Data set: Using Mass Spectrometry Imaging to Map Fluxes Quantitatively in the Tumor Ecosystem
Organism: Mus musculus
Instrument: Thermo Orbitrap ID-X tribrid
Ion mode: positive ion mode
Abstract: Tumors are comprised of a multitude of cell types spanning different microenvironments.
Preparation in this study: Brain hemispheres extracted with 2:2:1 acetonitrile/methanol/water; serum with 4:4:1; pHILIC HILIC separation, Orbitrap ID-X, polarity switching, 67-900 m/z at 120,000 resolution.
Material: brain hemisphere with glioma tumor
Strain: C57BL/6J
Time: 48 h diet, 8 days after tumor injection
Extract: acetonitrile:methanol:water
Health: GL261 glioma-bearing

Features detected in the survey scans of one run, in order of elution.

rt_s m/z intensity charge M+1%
363 87.017 1.4e4 - -
365 127.021 8.1e4 - -
365 751.095 4.5e4 - -
365 137.065 4.5e4 - -
365 127.019 4.2e4 - -
365 848.129 3.1e4 - -
367 362.084 7.3e4 - -
367 247.140 7.3e4 - -
367 284.106 5.3e4 - -
367 604.120 4.0e4 - -
367 241.130 3.8e4 - -
369 115.050 2.1e4 - -
370 261.144 5.6e4 - -
372 132.113 6.6e4 - -
372 93.040 3.2e4 - -
374 132.039 6.6e4 - -
374 132.095 6.5e4 - -
374 132.092 6.0e4 - -
374 93.065 4.0e4 - -
375 315.103 5.4e4 - -
375 132.532 4.7e4 - -
375 131.624 4.6e4 - -
375 154.059 4.4e4 - -
375 131.622 3.9e4 - -
377 668.130 7.1e4 - -
377 132.051 3.8e4 - -
377 132.100 3.2e4 - -
379 673.147 7.6e4 - -
381 132.093 7.7e4 - -
381 672.143 6.9e4 - -
381 343.165 6.0e4 - -
381 123.055 5.7e4 - -
381 80.049 2.5e4 - -
381 92.016 2.4e4 - -
382 91.029 7.3e4 - -
382 667.127 6.6e4 - -
382 153.077 6.2e4 - -
384 122.096 7.6e4 - -
384 136.062 2.2e4 - -
386 146.092 7.1e4 - -
386 255.145 6.2e4 - -
386 189.123 4.1e4 - -
386 88.112 3.6e4 - -
386 172.068 2.4e4 - -
386 158.154 2.3e4 - -
386 120.065 2.1e4 - -
386 80.045 2.1e4 - -
388 147.096 8.1e4 - -
388 185.075 7.7e4 - -
388 88.058 5.6e4 - -
388 293.145 5.4e4 - -
388 170.062 5.3e4 - -
388 80.049 4.9e4 - -
388 149.077 4.7e4 - -
388 171.065 4.3e4 - -
388 194.085 4.0e4 - -
388 297.159 3.9e4 - -
388 147.070 3.8e4 - -
388 131.048 3.5e4 - -
388 202.180 2.4e4 - -
388 427.378 1.8e4 - -
388 81.053 1.5e4 - -
389 294.149 7.2e4 - -
389 295.152 6.5e4 - -
389 169.058 6.0e4 - -
389 148.074 5.4e4 - -
389 131.047 1.6e4 - -
391 151.088 8.3e4 - -
391 108.083 5.3e4 - -
391 86.059 4.5e4 - -
391 296.156 4.4e4 - -
393 91.057 5.3e4 - -
393 144.065 5.2e4 - -
393 105.045 3.2e4 - -
393 156.076 1.7e4 - -
393 190.107 1.4e4 - -
394 138.058 7.9e4 - -
394 137.055 6.5e4 - -
394 180.069 4.7e4 - -
394 164.065 3.9e4 - -
394 176.055 3.7e4 - -
394 181.072 3.4e4 - -
394 125.000 3.2e4 - -
394 179.065 2.8e4 - -
394 116.070 2.4e4 - -
394 178.062 1.9e4 - -
396 182.076 5.4e4 - -
396 134.043 4.5e4 - -
396 89.043 4.5e4 - -
396 71.040 4.3e4 - -
396 69.053 3.9e4 - -
396 130.159 3.7e4 - -
396 86.097 3.0e4 - -
396 158.045 3.0e4 - -
396 427.106 2.5e4 - -
396 176.101 2.1e4 - -
396 89.042 1.3e4 - -
396 121.086 1.2e4 - -
396 263.050 1.2e4 - -
398 91.029 8.0e4 - -
398 80.050 5.0e4 - -
398 68.050 3.8e4 - -
398 116.034 2.8e4 - -
398 105.068 2.3e4 - -
398 213.098 2.0e4 - -
398 71.060 1.8e4 - -
398 284.033 1.8e4 - -
398 340.028 1.8e4 - -
398 389.121 1.6e4 - -
398 203.086 1.6e4 - -
398 139.988 1.3e4 - -
399 72.044 7.1e4 - -
399 171.113 6.5e4 - -
399 98.984 4.6e4 - -
399 105.077 4.2e4 - -
399 88.112 3.7e4 - -
399 275.053 3.2e4 - -
399 156.076 3.1e4 - -
399 104.037 3.1e4 - -
399 105.045 2.8e4 - -
399 88.050 2.1e4 - -
399 81.053 2.0e4 - -
399 90.091 2.0e4 - -
399 75.027 1.7e4 - -
399 176.971 1.3e4 - -
399 204.057 1.2e4 - -
399 385.118 9.5e3 - -
401 69.033 4.9e4 - -
401 87.042 4.0e4 - -
403 107.053 2.8e4 - -
403 168.044 2.7e4 - -
403 108.056 8.0e3 - -
403 135.087 7.5e3 - -
405 768.123 5.7e4 1 33
405 150.087 4.9e4 - -
405 148.060 3.9e4 - -
405 134.083 3.4e4 - -
405 173.021 3.2e4 - -
405 773.139 2.7e4 - -
405 775.145 1.8e4 - -
405 152.049 1.7e4 - -
405 176.031 1.6e4 - -
405 195.003 1.6e4 - -
405 271.103 8.9e3 - -
406 108.057 7.8e4 1 13
406 146.980 4.4e4 - -
406 238.045 4.2e4 - -
406 116.143 4.2e4 - -
406 119.058 3.9e4 - -
406 123.055 3.8e4 - -
406 102.038 3.7e4 - -
406 127.073 3.3e4 - -
406 83.060 3.1e4 - -
406 170.092 3.0e4 - -
406 103.041 2.9e4 - -
406 93.040 2.0e4 - -
406 327.050 1.8e4 - -
406 93.045 1.4e4 - -
406 151.087 1.1e4 - -
406 437.110 6.8e3 - -
406 72.081 6.5e3 - -
406 126.055 5.3e3 - -
408 88.039 6.6e4 - -
408 175.108 4.3e4 - -
408 329.149 4.0e4 1 34
408 325.043 3.6e4 - -
408 73.040 3.4e4 - -
408 329.057 2.6e4 - -
408 331.063 2.3e4 - -
408 72.056 2.3e4 - -
408 201.062 2.3e4 - -
408 241.055 2.2e4 - -
408 330.060 1.8e4 - -
408 97.028 1.8e4 - -
408 332.067 1.8e4 - -
408 102.045 1.7e4 - -
408 333.070 1.6e4 - -
408 326.047 1.5e4 - -
408 231.098 1.4e4 - -
408 74.043 1.3e4 - -
408 399.129 1.2e4 - -
408 335.064 9.1e3 - -
408 89.060 8.1e3 - -
410 113.106 5.5e4 - -
410 198.053 4.2e4 - -
410 76.039 3.2e4 - -
410 101.034 2.8e4 - -
410 328.053 2.4e4 - -
410 147.074 2.3e4 - -
410 431.119 1.7e4 - -
410 124.087 1.5e4 - -
410 282.139 1.5e4 - -
410 216.060 1.5e4 - -
410 99.035 7.6e3 - -
410 205.082 4.1e3 - -
412 212.092 6.2e4 1 11
412 173.477 4.0e4 - -
412 279.129 3.2e4 - -
412 159.074 1.7e4 - -
412 249.063 1.2e4 - -
412 74.043 9.1e3 - -
412 115.086 8.9e3 - -
412 104.045 5.8e3 - -
412 138.066 5.0e3 - -
412 151.061 4.4e3 - -
414 114.066 6.0e4 - -
414 495.135 5.4e4 - -
414 258.110 5.0e4 - -
414 496.138 4.8e4 - -
414 497.142 4.6e4 - -
414 494.132 4.2e4 - -
414 281.136 3.5e4 - -
414 170.092 3.5e4 - -
414 493.128 3.3e4 - -
414 210.087 3.2e4 - -
414 280.133 3.1e4 - -
414 113.070 3.1e4 - -
414 277.123 2.9e4 - -
414 278.126 2.8e4 - -
414 492.125 2.8e4 - -
414 498.145 2.5e4 - -
414 276.119 2.2e4 - -
414 121.966 2.2e4 - -
414 161.082 2.1e4 - -
414 176.962 2.1e4 - -
414 70.065 1.8e4 - -
414 90.091 1.8e4 - -
414 249.096 1.6e4 - -
414 511.096 1.5e4 - -
414 103.131 1.5e4 - -
414 85.048 1.4e4 - -
414 112.051 1.4e4 - -
414 211.091 9.5e3 - -
414 123.100 9.3e3 - -
414 118.086 8.5e3 - -
414 309.129 8.0e3 - -
414 428.381 6.7e3 - -
414 139.050 5.3e3 - -
416 158.154 2.0e4 - -
416 190.107 1.9e4 - -
416 88.076 9.7e3 - -
416 89.115 6.8e3 - -
416 171.149 6.6e3 - -
416 181.108 4.4e3 - -
417 198.085 4.1e4 - -
417 568.106 3.7e4 - -
417 563.089 3.5e4 - -
417 564.093 3.4e4 - -
417 569.110 3.2e4 - -
417 116.071 3.1e4 - -
417 104.037 2.5e4 - -
417 234.077 1.3e4 - -
417 191.066 1.1e4 - -
417 164.093 1.0e4 - -
417 587.078 9.9e3 - -
417 104.107 5.6e3 - -
417 262.103 4.4e3 - -
417 372.190 3.6e3 - -
419 70.065 6.4e4 - -
419 115.087 6.2e4 - -
419 570.113 4.6e4 1 36
419 136.062 2.7e4 - -
419 114.074 2.5e4 - -
419 180.116 2.1e4 - -
419 202.180 2.0e4 - -
419 93.045 1.9e4 - -
419 114.055 1.7e4 - -
419 93.040 1.6e4 - -
419 95.060 1.6e4 - -
419 181.120 1.4e4 - -
419 582.061 1.3e4 - -
419 133.097 1.2e4 - -
419 284.053 1.2e4 - -
419 131.118 1.1e4 - -
419 158.092 9.8e3 - -
419 573.122 9.4e3 - -
419 97.076 8.3e3 - -
419 160.073 8.0e3 - -
419 353.087 6.8e3 - -
419 74.096 6.5e3 - -
419 125.107 5.3e3 - -
419 360.150 4.9e3 - -
419 125.071 4.4e3 - -
421 613.106 4.2e4 - -
421 80.049 2.4e4 - -
421 621.133 2.2e4 - -
421 176.971 2.2e4 - -
421 138.091 1.8e4 - -
421 212.113 1.6e4 - -
421 157.080 1.6e4 - -
421 124.087 1.5e4 - -
421 114.091 1.2e4 - -
421 209.103 1.0e4 - -
421 100.076 9.9e3 - -
421 241.155 7.0e3 - -
423 616.116 7.2e4 - -
423 279.146 7.0e4 - -
423 212.092 7.0e4 - -
423 282.156 6.8e4 - -
423 614.109 6.4e4 - -
423 615.112 5.7e4 - -
423 204.087 5.4e4 1 20
423 617.119 5.4e4 - -
423 281.153 5.0e4 - -
423 618.123 4.8e4 - -
423 619.126 4.3e4 - -
423 608.089 4.2e4 1 56
423 277.139 4.1e4 - -
423 278.143 3.8e4 - -
423 612.102 3.6e4 - -
423 620.129 3.4e4 - -
423 611.099 3.3e4 - -
423 610.096 2.5e4 - -
423 212.043 2.4e4 - -
423 210.107 2.3e4 - -
423 622.136 2.1e4 - -
423 623.139 1.9e4 1 48
423 336.140 1.7e4 - -
423 207.097 1.7e4 - -
423 206.093 1.7e4 - -
423 85.048 1.4e4 - -
423 371.036 1.3e4 - -
423 235.092 9.9e3 - -
423 208.100 9.4e3 - -
423 259.113 8.8e3 - -
423 211.110 6.1e3 - -
423 107.060 5.5e3 - -
423 444.404 5.5e3 - -
423 420.162 3.6e3 - -
425 354.071 5.4e4 - -
425 138.049 4.8e4 1 12
425 137.044 3.9e4 - -
425 110.070 3.7e4 - -
425 116.143 3.6e4 - -
425 194.085 3.5e4 - -
425 105.045 2.8e4 - -
425 84.044 2.4e4 - -
425 356.078 2.1e4 - -
425 357.081 1.1e4 - -
425 186.078 9.2e3 - -
425 166.086 9.1e3 - -
425 88.067 9.0e3 - -
425 141.059 7.9e3 - -
425 241.031 7.9e3 - -
425 349.048 7.4e3 - -
425 96.044 6.2e3 - -
425 665.582 4.7e3 - -
425 240.142 4.1e3 - -
425 148.072 3.9e3 - -
427 241.130 7.0e4 1 21
427 355.074 3.4e4 - -
427 352.064 3.0e4 - -
427 353.068 2.5e4 - -
427 136.062 2.5e4 - -
427 245.143 2.1e4 - -
427 164.008 1.9e4 - -
427 490.074 1.9e4 - -
427 90.091 1.9e4 - -
427 244.140 1.4e4 - -
427 495.090 1.3e4 - -
427 615.155 1.3e4 - -
427 144.066 7.4e3 - -
427 123.080 6.8e3 - -
427 138.055 6.5e3 - -
427 177.159 5.6e3 - -
427 151.096 4.9e3 - -
427 168.065 4.9e3 - -
427 222.149 4.6e3 - -
427 193.143 3.1e3 - -
429 379.936 4.0e4 - -
429 336.894 3.8e4 - -
429 223.119 1.5e4 - -
429 245.042 9.6e3 - -
429 155.154 7.1e3 - -
429 654.770 5.7e3 - -
431 459.903 4.9e4 - -
431 416.861 3.9e4 - -
431 164.008 3.0e4 - -
431 142.024 2.9e4 - -
431 424.065 1.4e4 - -
431 123.964 1.1e4 - -
431 103.956 6.0e3 - -
431 89.060 5.8e3 - -
431 478.999 5.1e3 - -
431 118.123 5.0e3 - -
431 655.856 4.9e3 - -
431 557.880 4.9e3 - -
432 232.129 6.3e4 1 9
432 569.056 3.9e4 1 29
432 502.945 2.1e4 - -
432 574.073 2.1e4 - -
432 428.024 1.6e4 - -
432 575.076 1.3e4 - -
432 172.072 1.3e4 - -
432 283.040 1.1e4 - -
432 337.980 9.1e3 - -
432 384.150 9.0e3 - -
432 572.066 8.8e3 - -
432 573.070 8.8e3 - -
432 232.125 8.1e3 - -
